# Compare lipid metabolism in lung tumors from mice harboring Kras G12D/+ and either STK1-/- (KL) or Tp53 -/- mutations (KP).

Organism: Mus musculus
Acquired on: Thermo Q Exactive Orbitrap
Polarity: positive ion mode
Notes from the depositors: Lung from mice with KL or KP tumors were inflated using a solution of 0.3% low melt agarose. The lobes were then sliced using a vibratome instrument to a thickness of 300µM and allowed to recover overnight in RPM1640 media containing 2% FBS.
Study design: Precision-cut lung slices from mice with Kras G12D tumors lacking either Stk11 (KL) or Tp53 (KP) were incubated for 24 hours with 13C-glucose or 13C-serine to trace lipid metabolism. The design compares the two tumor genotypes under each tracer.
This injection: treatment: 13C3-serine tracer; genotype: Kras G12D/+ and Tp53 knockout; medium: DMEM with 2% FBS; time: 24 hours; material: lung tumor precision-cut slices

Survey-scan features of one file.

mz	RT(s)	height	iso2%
1448.048	733	2.8e7	45
1502.147	733	2.6e7	-
706.574	733	8.5e6	-
768.589	734	1.9e8	12
1494.147	734	1.0e8	43
757.622	734	9.3e6	14
1479.155	734	6.9e6	13
774.542	734	1.7e7	17
1424.047	734	7.3e6	57
700.527	735	9.1e7	8
1484.104	735	3.9e7	70
1504.164	735	1.8e7	35
1508.104	735	6.3e6	-
744.590	735	9.2e7	12
1528.166	735	2.1e7	49
1461.105	735	1.4e7	24
1520.162	736	1.4e8	45
760.585	736	2.0e9	12
726.543	737	1.6e8	13
818.605	737	1.1e7	21
1478.114	737	1.0e7	49
1510.119	737	9.9e6	43
718.538	738	1.3e8	14
1570.177	738	1.1e7	-
750.543	739	1.1e8	12
702.544	739	2.4e7	-
1554.181	739	6.3e6	41
540.535	740	2.9e7	-
733.622	740	2.7e7	24
783.637	740	1.4e7	14
542.541	740	9.0e6	-
794.605	740	7.7e7	13
1594.178	742	8.5e6	-
834.600	742	2.4e8	15
752.559	742	3.6e7	13
803.631	742	3.5e7	13
770.606	743	1.7e7	-
745.621	743	6.8e6	16
792.553	743	1.8e8	22
812.654	743	1.9e7	-
795.628	743	9.8e6	22
1544.162	744	9.0e6	-
810.600	745	7.1e8	15
1620.194	745	1.4e7	71
813.657	745	1.2e7	10
748.585	745	6.9e7	11
1596.193	746	3.2e7	48
1578.145	746	1.1e7	68
1478.153	746	6.9e6	-
1528.168	747	3.3e7	44
1572.193	747	2.0e7	49
1536.097	747	1.1e7	64
721.582	747	1.1e7	-
786.600	747	8.4e8	13
768.553	747	3.8e8	16
1504.168	747	5.8e7	50
1554.144	747	1.6e7	55
1486.120	747	1.5e7	44
1453.140	747	8.8e6	-
627.534	747	6.3e6	-
718.574	748	1.0e9	-
809.652	748	5.6e7	-
1512.096	748	8.9e6	60
1436.142	748	4.6e7	64
738.542	748	1.0e7	-
1462.120	748	8.0e6	64
744.553	749	1.8e8	15
1452.136	749	9.1e6	-
1507.182	749	1.4e7	-
676.527	750	4.0e7	7
582.509	750	6.5e6	-
1531.186	750	6.3e6	-
1439.160	751	2.5e7	37
728.559	751	7.1e6	-
740.557	751	7.7e6	-
720.588	752	6.1e8	10
836.616	753	5.8e7	14
742.573	753	7.7e6	-
794.569	753	4.1e7	20
550.628	753	2.1e7	9
779.632	754	6.7e7	12
774.600	754	4.3e7	12
737.585	754	1.6e7	10
744.590	755	1.4e8	-
829.647	755	2.3e7	16
903.811	755	1.3e7	-
702.543	756	2.9e8	9
1404.079	756	8.8e6	44
754.564	757	1.2e7	-
632.524	757	7.8e6	9
904.814	757	7.6e6	-
900.801	757	1.5e7	-
746.605	758	2.3e8	11
706.540	758	2.4e7	13
828.783	758	1.3e7	-
825.773	758	8.4e6	-
608.524	759	1.2e7	10
704.559	760	5.5e7	9
663.453	760	2.0e8	10
812.616	760	1.8e8	14
776.558	760	1.3e8	-
759.637	760	1.3e8	14
796.621	760	6.9e7	13
770.569	760	5.2e7	18
818.605	760	2.8e7	-
827.779	760	2.4e7	-
680.480	760	1.7e7	11
824.769	760	1.5e7	-
862.631	760	7.9e6	-
682.540	762	3.8e7	12
548.540	762	1.7e7	10
566.550	762	1.6e7	11
824.615	763	7.6e6	15
720.554	764	1.6e7	16
762.600	765	7.8e8	13
794.605	765	7.0e7	-
794.708	765	2.5e7	11
1524.194	765	2.2e7	46
784.583	765	1.1e7	-
752.559	765	2.7e8	-
820.621	765	1.8e7	-
800.615	765	1.4e7	14
1514.152	765	9.8e6	50
778.574	766	3.6e7	-
728.559	767	5.3e7	9
658.540	767	3.4e7	10
558.509	767	3.3e7	8
770.605	767	3.2e7	-
822.637	767	1.2e7	15
732.590	767	1.1e7	-
523.472	767	6.4e7	7
581.599	767	7.3e6	12
599.610	767	6.9e6	10
785.653	769	1.2e8	13
798.627	769	8.2e6	-
754.574	769	9.3e7	13
772.621	769	3.2e7	11
634.540	769	3.0e7	8
1550.209	769	8.8e6	-
788.616	771	6.1e8	13
746.569	771	2.4e8	15
1576.225	771	2.0e7	50
730.575	771	1.1e7	-
605.550	771	6.6e6	9
808.666	772	1.0e7	24
838.631	773	5.8e7	16
796.585	773	5.2e7	23
1599.277	773	1.3e7	55
811.668	774	9.5e8	17
1622.330	774	7.2e6	61
834.653	774	6.9e6	-
549.488	777	7.1e7	7
584.525	777	6.0e7	7
761.653	777	1.7e7	-
833.650	777	1.4e7	-
568.566	777	1.0e7	-
972.734	777	6.8e6	23
569.569	777	6.6e6	-
831.694	778	1.9e7	15
828.691	778	6.5e6	19
658.540	780	1.2e8	10
773.653	780	1.9e7	13
772.585	780	1.4e7	16
641.514	780	1.3e7	8
950.817	780	7.4e6	-
663.495	780	7.6e6	11
953.827	780	6.8e6	-
814.631	781	9.4e7	13
788.671	781	8.2e6	9
837.684	784	1.9e7	17
776.616	784	9.9e6	13
758.221	784	7.7e6	47
790.559	784	7.0e6	-
634.540	785	1.5e8	10
617.514	785	3.4e7	10
704.559	785	1.1e7	11
599.503	785	1.8e7	9
639.495	785	1.4e7	8
798.637	785	6.3e6	11
822.600	786	8.3e6	18
746.605	787	4.5e7	9
644.597	787	4.4e7	10
684.556	787	3.3e7	13
864.647	787	1.3e7	16
610.540	788	2.4e8	9
626.587	788	3.2e7	9
615.495	788	2.1e7	6
593.514	788	9.9e6	10
575.503	789	1.1e8	8
799.668	789	4.2e7	14
840.647	790	2.0e7	15
802.632	791	9.5e6	10
748.621	791	3.5e7	11
928.833	791	6.3e6	-
730.574	792	6.1e7	10
694.649	792	2.4e7	13
565.566	792	2.4e7	7
660.556	793	6.1e7	10
780.590	793	3.8e7	12
772.621	793	1.5e7	-
643.529	793	1.0e7	10
825.684	793	1.0e7	16
822.636	793	6.4e6	-
824.652	794	2.1e7	14
664.623	794	8.4e6	10
603.572	795	1.4e7	8
784.666	795	3.6e7	30
568.534	795	1.4e7	7
929.828	795	1.0e7	-
636.556	796	6.9e7	10
890.663	796	1.4e7	17
732.590	796	1.1e7	11
766.655	796	9.1e6	33
848.615	796	7.2e6	18
601.519	796	2.2e7	8
804.590	796	1.2e7	15
774.637	797	1.8e7	15
782.606	798	6.9e6	18
809.650	798	1.1e7	-
787.668	799	5.4e8	18
810.682	799	3.4e7	24
866.663	799	1.3e7	-
792.670	799	9.0e6	29
771.637	800	9.6e6	13
1600.345	801	1.1e7	76
576.571	801	8.3e6	12
822.739	802	2.7e7	14
1626.361	802	3.3e7	59
813.684	803	1.4e9	18
594.581	803	9.6e6	-
835.665	805	2.8e7	-
790.632	805	1.9e7	13
627.641	806	1.8e7	10
609.630	806	1.5e7	7
867.666	806	7.4e6	-
774.601	808	6.4e6	15
569.514	809	1.8e7	7
551.503	809	3.5e8	8
586.540	809	2.3e8	8
591.495	809	2.1e7	7
926.817	809	1.1e7	-
824.652	809	7.6e6	-
816.647	811	2.8e7	-
836.697	811	8.4e6	27
620.597	812	3.3e7	10
602.587	813	2.7e7	9
974.750	813	7.6e6	30
830.708	813	1.2e7	21
839.699	815	1.6e8	17
812.697	815	7.3e6	-
642.545	816	6.8e7	-
625.519	816	1.7e7	-
798.681	817	7.3e6	32
612.556	817	1.0e8	8
789.684	817	5.6e7	38
668.595	817	2.1e7	-
617.511	817	7.8e6	7
577.519	818	8.5e7	8
628.602	818	1.8e8	12
646.613	819	2.4e8	13
842.663	820	2.0e7	16
815.699	822	1.7e8	36
801.684	822	1.3e8	16
618.545	823	7.1e7	7
686.571	823	3.4e7	9
623.501	823	6.4e6	-
601.519	824	3.4e7	-
866.663	824	7.1e6	-
627.534	824	2.4e7	10
644.561	825	7.6e7	10
655.603	825	2.1e7	10
649.516	825	8.5e6	8
666.639	825	1.9e7	11
850.633	825	7.8e6	22
827.700	826	2.0e7	15
903.811	828	2.9e7	30
900.801	828	1.8e7	-
594.545	828	9.2e6	-
892.679	829	1.2e7	17
672.629	829	7.1e6	14
662.572	829	7.5e7	10
645.545	829	1.4e7	11
667.527	829	7.1e6	11
853.795	832	1.7e8	16
850.786	832	1.4e8	21
620.561	832	4.5e7	10
868.678	832	1.8e7	16
625.517	832	6.8e6	-
638.572	833	7.6e7	9
603.535	833	5.6e7	9
880.775	833	7.5e6	-
643.527	834	7.5e6	-
596.563	835	1.8e7	8
924.801	836	2.1e7	-
928.814	836	2.0e7	-
634.613	836	1.0e7	11
579.535	836	9.3e6	8
616.602	836	8.1e6	12
561.524	836	8.0e6	10
648.629	836	4.5e7	47
593.598	838	1.4e7	10
688.587	838	8.0e6	11
834.679	838	1.5e7	32
925.805	838	1.4e7	-
927.812	839	3.6e7	-
812.698	839	1.5e8	32
794.687	839	4.2e7	32
629.550	840	8.1e6	12
632.634	840	6.6e6	-
646.577	840	1.5e7	10
664.587	840	8.5e6	-
918.694	840	7.6e6	20
631.603	841	1.7e7	10
803.701	841	9.9e6	35
773.653	841	6.7e6	17
838.712	841	1.9e7	24
681.618	841	7.3e6	11
1630.392	845	2.0e7	74
815.700	845	1.3e9	20
837.681	845	3.4e7	17
841.715	849	1.7e8	18
622.613	849	8.3e7	16
604.603	849	7.3e7	14
655.672	852	2.9e7	11
637.662	852	2.3e7	10
630.618	854	2.7e8	13
648.629	854	3.6e8	14
670.610	854	2.2e7	15
1296.251	854	1.2e7	49
1318.233	854	8.7e6	53
802.632	856	6.4e6	24
814.713	857	1.8e7	-
614.572	858	4.4e7	9
579.535	859	5.8e7	8
878.817	860	6.1e7	-
845.682	860	7.1e6	-
928.832	861	8.8e6	-
537.524	862	5.9e7	7
555.535	862	4.4e7	8
572.561	862	3.5e7	8
844.679	862	1.4e7	-
577.517	862	9.7e6	-
813.685	862	9.4e6	-
826.713	863	7.3e6	21
908.807	863	9.0e6	-
670.577	867	7.0e6	-
674.644	867	6.3e7	13
656.634	867	4.3e7	13
918.695	867	8.4e6	-
696.626	867	6.8e6	11
625.632	868	2.2e7	-
626.636	868	2.0e7	7
817.715	869	9.1e7	50
640.587	869	3.5e7	9
624.629	869	3.1e7	-
605.550	869	2.7e7	8
852.647	870	1.7e7	17
668.655	871	2.1e7	11
598.577	871	1.7e7	7
563.540	871	1.3e7	9
581.550	872	1.4e7	9
843.732	873	9.3e6	58
650.644	873	7.9e7	48
829.715	873	3.5e7	18
646.577	876	1.1e7	-
636.629	876	4.0e7	14
618.618	876	3.4e7	13
894.694	877	1.9e7	-
919.848	877	6.9e6	21
770.681	877	1.7e7	17
672.592	877	9.0e6	9
870.695	880	1.7e7	-
662.644	881	8.3e6	14
952.832	882	1.4e7	-
648.592	886	7.5e6	10
676.660	889	8.0e6	-
840.729	890	6.2e7	23
822.718	890	1.7e7	21
862.711	890	1.0e7	28
866.723	890	6.5e6	27
869.733	891	9.4e6	-
856.775	892	1.8e7	-
720.665	892	7.2e6	-
926.817	894	1.9e7	-
929.827	895	2.3e7	30
953.830	896	1.4e7	-
638.644	896	6.7e6	51
951.820	897	9.9e6	-
903.811	899	7.1e7	17
950.817	899	1.5e7	-
843.731	901	1.6e8	20
795.717	902	1.3e7	-
1300.282	905	1.7e7	67
1322.264	905	9.3e6	63
650.644	905	4.3e8	20
632.634	905	3.4e8	19
672.626	906	2.0e7	-
556.530	908	7.9e6	6
676.660	910	9.6e7	15
658.649	910	6.5e7	14
